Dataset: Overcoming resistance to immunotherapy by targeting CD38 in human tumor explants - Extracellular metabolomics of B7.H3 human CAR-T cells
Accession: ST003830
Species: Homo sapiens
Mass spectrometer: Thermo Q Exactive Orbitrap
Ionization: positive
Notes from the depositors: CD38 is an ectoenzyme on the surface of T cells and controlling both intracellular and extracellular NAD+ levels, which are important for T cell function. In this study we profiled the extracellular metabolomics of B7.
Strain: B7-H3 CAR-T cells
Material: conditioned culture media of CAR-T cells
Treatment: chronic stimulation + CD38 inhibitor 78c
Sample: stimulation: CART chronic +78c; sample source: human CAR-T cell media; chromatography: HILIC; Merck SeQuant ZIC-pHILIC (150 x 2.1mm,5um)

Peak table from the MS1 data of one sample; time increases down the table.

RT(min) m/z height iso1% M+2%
3.63 243.117 4.9e5 - -
3.63 376.102 4.1e5 - -
3.63 138.049 3.8e5 - -
3.63 329.080 3.6e5 - -
3.63 224.053 3.6e5 - -
3.63 305.086 3.5e5 - -
3.65 127.091 3.1e6 - -
3.65 104.107 1.3e6 - -
3.65 182.045 1.2e6 - -
3.65 142.086 7.5e5 - -
3.65 127.100 5.2e5 - -
3.65 114.068 4.5e5 - -
3.67 214.071 1.5e6 - -
3.67 127.096 7.2e5 - -
3.69 136.087 3.1e6 9 -
3.69 140.082 1.7e6 - -
3.69 137.082 1.5e6 - -
3.69 151.098 1.4e6 - -
3.69 179.093 7.9e5 - -
3.69 170.093 7.3e5 - -
3.69 170.065 6.0e5 - -
3.69 138.019 5.2e5 - -
3.71 199.080 3.6e6 - -
3.71 118.123 1.3e6 - -
3.71 127.104 6.2e5 - -
3.71 170.105 3.8e5 - -
3.72 274.055 3.0e6 - -
3.72 145.072 2.0e6 - -
3.72 195.081 9.1e5 - -
3.72 273.059 8.7e5 - -
3.72 235.069 7.1e5 - -
3.72 116.046 7.0e5 - -
3.72 362.152 6.2e5 - -
3.72 73.040 5.6e5 - -
3.72 121.040 3.7e5 - -
3.74 196.078 3.4e6 10 -
3.74 195.077 2.2e6 - -
3.74 346.144 1.5e6 - -
3.74 86.060 1.4e6 - -
3.74 283.104 1.3e6 - -
3.74 193.097 4.2e5 - -
3.76 124.076 3.8e6 - -
3.76 151.062 3.2e6 18 -
3.76 111.055 2.7e6 - -
3.76 151.059 1.1e6 - -
3.76 118.065 8.7e5 - -
3.76 187.225 6.6e5 - -
3.76 376.142 4.9e5 - -
3.76 132.066 4.7e5 - -
3.76 247.144 4.3e5 - -
3.76 215.054 3.8e5 - -
3.76 177.066 3.7e5 - -
3.78 308.094 2.4e6 17 -
3.78 99.055 1.1e6 - -
3.78 170.140 9.7e5 - -
3.78 165.066 7.8e5 - -
3.78 106.065 4.4e5 - -
3.78 122.060 4.2e5 - -
3.80 162.055 1.1e6 - -
3.80 434.137 5.0e5 - -
3.80 307.097 5.0e5 - -
3.80 102.066 3.6e5 - -
3.82 231.098 3.0e6 12 -
3.82 127.050 2.8e6 - -
3.82 131.034 1.6e6 - -
3.82 249.123 1.1e6 28 -
3.82 200.201 6.7e5 - -
3.82 181.061 3.8e5 - -
3.82 115.039 3.7e5 - -
3.84 137.082 3.2e6 - -
3.84 140.082 2.7e6 - -
3.84 243.098 2.3e6 - -
3.84 355.064 2.1e6 - -
3.84 122.071 2.1e6 - -
3.84 151.098 1.9e6 - -
3.84 170.092 1.9e6 - -
3.84 154.098 1.9e6 - -
3.84 110.071 1.8e6 - -
3.84 193.109 1.7e6 - -
3.84 124.039 1.6e6 - -
3.84 209.102 1.4e6 - -
3.84 163.098 1.4e6 - -
3.84 123.067 1.4e6 - -
3.84 175.098 1.3e6 - -
3.84 153.066 1.3e6 - -
3.84 149.082 1.2e6 - -
3.84 152.082 1.2e6 - -
3.84 181.109 1.0e6 - -
3.84 312.130 9.9e5 - -
3.84 148.087 9.5e5 - -
3.84 139.098 9.4e5 - -
3.84 384.129 8.8e5 - -
3.84 232.118 8.8e5 - -
3.84 138.103 8.5e5 - -
3.84 178.109 8.4e5 - -
3.84 217.120 8.1e5 - -
3.84 191.093 8.0e5 - -
3.84 111.092 7.9e5 - -
3.84 165.077 7.8e5 - -
3.84 214.108 7.7e5 - -
